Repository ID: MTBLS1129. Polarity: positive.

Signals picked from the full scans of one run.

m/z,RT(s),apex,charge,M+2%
517.268,168,6.4e3,2,-
476.562,168,5.3e3,-,-
813.373,168,5.0e3,-,-
944.536,168,4.4e3,-,-
659.358,168,3.9e3,-,-
594.291,168,3.9e3,-,-
658.690,168,3.8e3,-,-
436.253,168,3.7e3,-,-
593.297,168,1.3e4,2,-
491.747,168,9.4e3,-,-
704.830,168,8.6e3,2,-
325.185,168,6.6e3,2,-
743.393,168,6.6e3,-,-
448.259,168,5.5e3,-,-
670.896,168,5.0e3,2,-
790.391,168,5.0e3,3,-
486.793,168,4.9e3,-,-
659.016,168,4.2e3,-,-
477.218,168,4.2e3,-,-
492.256,168,4.2e3,-,-
391.172,168,4.1e3,-,-
447.931,168,3.9e3,-,-
406.882,168,3.9e3,-,-
576.310,168,3.7e3,-,-
593.050,169,8.8e3,2,-
409.708,169,8.1e3,2,-
692.332,169,7.0e3,2,-
505.271,169,6.5e3,-,-
505.527,169,6.5e3,-,-
530.758,169,5.8e3,2,-
503.292,169,4.8e3,-,-
507.817,169,4.4e3,-,-
380.182,169,4.3e3,-,-
600.373,169,4.2e3,-,-
428.681,169,4.1e3,-,-
368.209,169,4.1e3,-,-
619.980,169,3.8e3,-,-
545.283,169,3.8e3,-,-
547.947,169,1.4e4,3,-
711.309,169,1.3e4,2,-
673.693,169,4.6e3,-,-
818.405,169,4.5e3,-,-
526.741,169,4.2e3,2,-
578.302,169,1.6e4,3,-
578.839,169,1.5e4,2,-
821.409,169,6.0e3,2,-
194.152,169,5.7e3,-,-
360.840,169,5.0e3,3,-
744.393,169,4.2e3,-,-
602.313,169,3.7e3,-,-
578.308,170,1.3e4,3,-
540.758,170,1.1e4,2,-
650.323,170,8.3e3,2,-
721.884,170,8.1e3,2,-
642.336,170,7.0e3,2,-
386.226,170,6.5e3,3,-
803.369,170,6.2e3,-,-
389.726,170,5.8e3,2,-
686.350,170,5.1e3,-,-
513.300,170,5.1e3,-,-
469.252,170,3.9e3,-,-
348.209,170,3.8e3,-,-
695.365,170,3.8e3,-,-
446.729,170,3.7e3,2,-
674.357,170,3.7e3,-,-
866.959,170,3.7e3,-,-
421.235,170,1.9e4,3,-
565.800,170,1.5e4,2,-
481.264,170,1.0e4,3,-
781.902,170,5.6e3,2,-
239.966,170,5.4e3,-,-
532.772,170,5.2e3,2,-
771.420,170,4.2e3,-,-
457.266,170,4.2e3,-,-
416.258,170,1.9e4,3,-
623.885,170,1.6e4,2,-
476.304,170,1.5e4,-,-
634.874,170,6.2e3,2,-
510.260,170,4.7e3,3,-
759.920,170,4.4e3,2,-
747.904,170,3.8e3,-,-
587.061,171,9.0e3,-,-
596.311,171,7.8e3,2,-
403.527,171,7.3e3,3,-
320.710,171,6.3e3,-,-
624.793,171,6.3e3,2,-
506.951,171,6.1e3,-,-
604.787,171,6.1e3,2,-
376.209,171,5.8e3,-,-
696.339,171,5.7e3,2,-
459.274,171,4.2e3,-,-
653.842,171,3.8e3,-,-
539.786,171,8.4e3,-,-
661.334,171,7.3e3,1,-
652.822,171,5.4e3,2,-
498.944,171,5.0e3,-,-
474.255,171,4.9e3,-,-
595.804,171,4.6e3,-,-
645.321,171,1.7e4,1,-
373.245,171,1.6e4,-,-
513.947,171,1.2e4,-,-
454.246,171,1.2e4,3,-
451.261,171,9.0e3,2,-
722.372,171,8.0e3,-,-
769.909,171,6.6e3,2,-
451.009,171,6.0e3,-,-
392.187,171,5.5e3,-,-
395.228,171,5.3e3,-,-
473.757,171,4.7e3,-,-
734.329,171,4.3e3,-,-
680.863,171,4.3e3,2,-
350.145,171,4.0e3,-,-
619.992,171,3.8e3,-,-
550.786,171,3.8e3,-,-
675.880,171,3.7e3,-,-
664.312,172,1.0e4,2,-
477.933,172,5.5e3,-,-
429.262,172,4.8e3,-,-
601.353,172,4.6e3,-,-
478.277,172,4.5e3,-,-
683.290,172,3.9e3,-,-
587.781,172,3.8e3,2,-
540.289,172,1.3e4,2,-
486.939,172,1.0e4,-,-
590.302,172,9.9e3,2,-
623.818,172,8.4e3,1,-
487.281,172,7.8e3,-,-
493.914,172,6.3e3,3,-
430.564,172,5.6e3,-,-
538.530,172,5.5e3,-,-
538.280,172,5.5e3,2,-
489.251,172,4.4e3,-,-
603.326,172,4.2e3,-,-
612.330,172,4.0e3,-,-
231.907,172,3.8e3,-,-
626.319,172,3.7e3,-,-
519.301,172,6.3e3,-,-
565.604,172,6.1e3,3,-
582.236,172,5.7e3,-,-
663.865,172,4.9e3,-,-
439.934,172,4.7e3,3,-
689.671,172,3.8e3,-,-
526.307,172,3.8e3,-,-
481.223,172,3.8e3,-,-
758.898,172,1.6e4,2,-
514.253,172,1.1e4,3,-
570.798,172,1.1e4,-,-
527.594,172,9.6e3,3,-
552.783,172,7.0e3,2,-
770.871,172,6.3e3,-,-
629.848,172,6.2e3,2,-
790.887,172,5.6e3,2,-
710.302,172,5.6e3,-,-
635.314,172,5.3e3,-,-
554.264,172,5.2e3,3,-
643.834,172,4.8e3,2,-
519.627,172,4.7e3,-,-
517.504,172,4.7e3,-,-
552.534,172,4.6e3,-,-
366.636,172,4.3e3,-,-
763.399,172,4.0e3,-,-
698.362,172,4.0e3,-,-
527.244,172,3.9e3,-,-
541.748,172,3.7e3,-,-
393.201,173,1.5e4,2,-
393.453,173,1.5e4,-,-
523.934,173,9.6e3,3,-
570.546,173,9.0e3,2,-
516.700,173,5.4e3,-,-
643.845,173,4.9e3,-,-
436.663,173,4.9e3,-,-
271.178,173,4.1e3,-,-
528.258,173,3.9e3,-,-
660.343,173,3.9e3,-,-
255.945,173,1.2e4,-,-
578.051,173,1.1e4,-,-
618.286,173,8.9e3,-,-
523.265,173,8.3e3,2,-
647.341,173,6.2e3,3,-
508.303,173,6.1e3,-,-
497.727,173,4.6e3,-,-
486.280,173,4.5e3,-,-
499.602,173,3.8e3,-,-
646.334,173,3.7e3,-,-
769.395,173,1.2e4,3,-
461.237,173,8.1e3,-,-
694.335,173,6.0e3,-,-
445.266,173,5.6e3,-,-
385.244,173,5.3e3,-,-
215.140,173,5.3e3,-,-
407.741,173,5.2e3,2,-
339.209,173,4.0e3,-,-
463.589,174,1.1e4,3,-
574.305,174,1.1e4,-,-
459.648,174,9.7e3,-,-
459.445,174,8.0e3,-,-
574.051,174,7.7e3,2,-
523.273,174,7.6e3,2,-
459.847,174,6.0e3,-,-
765.066,174,4.5e3,3,-
586.787,174,4.1e3,-,-
551.782,174,4.0e3,-,-
668.351,174,3.8e3,-,-
461.748,174,1.1e4,2,-
695.365,174,5.0e3,-,-
681.376,174,4.9e3,2,-
442.262,174,4.4e3,-,-
542.317,174,3.7e3,-,-
703.870,174,3.7e3,-,-
581.309,174,1.5e4,2,-
525.284,174,7.3e3,-,-
671.027,174,7.3e3,3,-
924.477,174,7.1e3,-,-
321.480,174,6.0e3,3,-
446.261,175,1.1e4,-,-
520.331,175,1.1e4,-,-
581.061,175,7.9e3,2,-
625.574,175,7.3e3,-,-
602.300,175,7.1e3,3,-
481.716,175,7.0e3,2,-
625.822,175,5.4e3,-,-
469.742,175,4.7e3,2,-
434.230,175,4.5e3,-,-
500.863,175,3.8e3,-,-
528.308,175,3.8e3,-,-
362.209,175,3.7e3,-,-
460.266,175,5.5e3,-,-
603.288,175,5.2e3,-,-
257.979,175,4.5e3,-,-
447.258,175,3.6e3,-,-
415.569,175,1.4e4,3,-
212.118,175,1.3e4,-,-
394.862,175,1.2e4,3,-
534.270,175,4.2e3,-,-
583.800,176,1.8e4,2,-
591.788,176,1.6e4,2,-
480.747,176,8.4e3,-,-
480.499,176,7.8e3,2,-
640.324,176,6.9e3,3,-
490.232,176,5.9e3,-,-
622.852,176,4.6e3,-,-
356.517,176,3.7e3,-,-
564.816,176,1.8e4,2,-
420.575,176,1.4e4,3,-
631.361,176,9.7e3,-,-
603.998,176,7.5e3,3,-
941.007,176,7.2e3,2,-
483.762,176,7.1e3,-,-
640.317,176,6.7e3,3,-
433.224,176,5.4e3,-,-
649.328,176,4.9e3,2,-
532.253,176,4.7e3,-,-
842.935,176,4.6e3,-,-
487.287,176,4.3e3,-,-
494.287,176,4.1e3,-,-
332.217,176,3.7e3,-,-
562.291,176,1.4e4,3,-
419.718,176,1.3e4,2,-
564.326,176,1.3e4,-,-
421.971,176,1.2e4,2,-
422.220,176,1.0e4,-,-
443.873,176,8.2e3,3,-
440.220,176,7.2e3,2,-
506.509,176,5.8e3,-,-
487.680,176,5.3e3,-,-
532.624,176,5.2e3,3,-
583.648,176,4.9e3,-,-
608.313,176,4.2e3,2,-
594.801,176,4.0e3,-,-
325.460,176,3.9e3,-,-
389.237,176,3.7e3,-,-
279.092,177,7.7e3,-,-
371.668,177,6.8e3,2,-
613.282,177,6.0e3,2,-
536.279,177,5.7e3,2,-
373.244,177,5.5e3,-,-
547.760,177,5.2e3,2,-
675.344,177,5.0e3,-,-
808.433,177,4.2e3,-,-
842.456,177,4.2e3,-,-
485.266,177,4.0e3,-,-
664.339,177,3.6e3,-,-
524.238,177,1.5e4,2,-
543.211,177,1.3e4,-,-
400.238,177,1.2e4,3,-
422.735,177,7.1e3,-,-
605.297,177,7.0e3,-,-
495.223,177,6.8e3,3,-
465.235,177,6.6e3,3,-
611.355,177,6.1e3,-,-
606.318,177,5.2e3,-,-
452.734,177,5.1e3,-,-
554.325,177,4.8e3,-,-
371.922,177,4.8e3,-,-
359.226,177,4.7e3,-,-
587.802,177,4.3e3,1,-
132.102,177,3.7e3,-,-
448.209,177,1.4e4,-,-
358.718,177,9.3e3,-,-
610.842,177,7.8e3,-,-
554.064,177,7.2e3,-,-
362.476,177,7.1e3,3,-
553.814,177,6.6e3,-,-
671.812,177,6.1e3,-,-
239.969,177,6.0e3,-,-
535.227,177,5.5e3,2,-
522.736,177,4.9e3,-,-
443.255,177,4.5e3,-,-
626.804,177,4.3e3,-,-
417.242,177,3.9e3,-,-
443.453,177,3.7e3,-,-
499.893,178,1.8e4,3,-
375.171,178,1.7e4,2,-
685.999,178,1.4e4,3,-
749.331,178,6.3e3,2,-
697.004,178,5.5e3,1,-
571.332,178,4.7e3,-,-
738.081,178,4.7e3,3,-
370.914,178,3.8e3,-,-
514.790,178,1.9e4,-,-
500.225,178,1.7e4,3,-
375.420,178,1.5e4,-,-
397.196,178,1.0e4,2,-
523.007,178,5.5e3,-,-
594.781,178,4.5e3,2,-
416.170,178,4.2e3,-,-
697.675,178,4.1e3,-,-
665.345,178,3.8e3,-,-
384.208,178,1.8e4,3,-
543.639,178,1.2e4,3,-
564.357,178,8.1e3,-,-
523.249,178,5.8e3,-,-
544.314,178,5.6e3,-,-
257.975,178,5.2e3,-,-
569.309,178,5.1e3,-,-
648.798,178,4.9e3,-,-
448.545,178,2.0e4,3,-
672.316,178,6.7e3,2,-
120.080,178,5.6e3,-,-
606.841,178,5.1e3,-,-
474.256,178,4.8e3,-,-
575.048,178,4.4e3,-,-
607.354,178,4.2e3,-,-
466.206,178,3.9e3,3,-
497.926,179,1.0e4,3,-
575.302,179,5.2e3,-,-
336.665,179,5.1e3,2,-
465.246,179,5.1e3,-,-
746.390,179,4.0e3,2,-
462.245,179,3.9e3,-,-
634.327,179,6.3e3,-,-
522.201,179,5.9e3,-,-
589.302,179,4.7e3,-,-
356.219,179,4.1e3,-,-
276.126,179,4.0e3,-,-
231.907,179,4.0e3,-,-
761.399,179,3.7e3,2,-
612.332,179,1.1e4,-,-
360.213,179,1.0e4,-,-
600.325,179,7.7e3,2,-
488.281,179,5.3e3,-,-
169.043,179,3.8e3,-,-
529.239,179,3.8e3,-,-
555.354,180,2.0e4,2,-
851.946,180,1.0e4,2,-
623.307,180,7.9e3,3,-
405.524,180,7.6e3,3,-
239.966,180,5.9e3,-,-
201.123,180,4.8e3,-,-
409.740,180,4.3e3,2,-
710.863,180,3.9e3,2,-
525.268,180,3.8e3,-,-
652.318,180,1.0e4,3,-
183.185,180,9.0e3,-,-
436.753,180,7.8e3,2,-
332.217,180,6.9e3,-,-
572.271,180,6.9e3,2,-
581.320,180,6.9e3,-,-
381.851,180,5.9e3,-,-
342.239,180,5.8e3,-,-
370.573,180,5.7e3,3,-
561.788,180,4.8e3,-,-
431.250,180,4.3e3,-,-
566.831,180,4.2e3,2,-
403.207,180,4.1e3,-,-
562.038,180,3.9e3,-,-
658.342,180,8.8e3,1,-
703.035,180,6.8e3,3,-
611.317,180,5.6e3,2,-
364.225,180,4.9e3,-,-
265.220,180,4.8e3,-,-
499.228,180,4.1e3,-,-
625.314,180,4.1e3,-,-
454.916,181,6.9e3,-,-
748.855,181,5.1e3,-,-
564.830,181,4.4e3,-,-
616.660,181,4.3e3,3,-
576.804,181,4.3e3,-,-
640.377,181,3.9e3,2,-
710.347,181,3.9e3,-,-
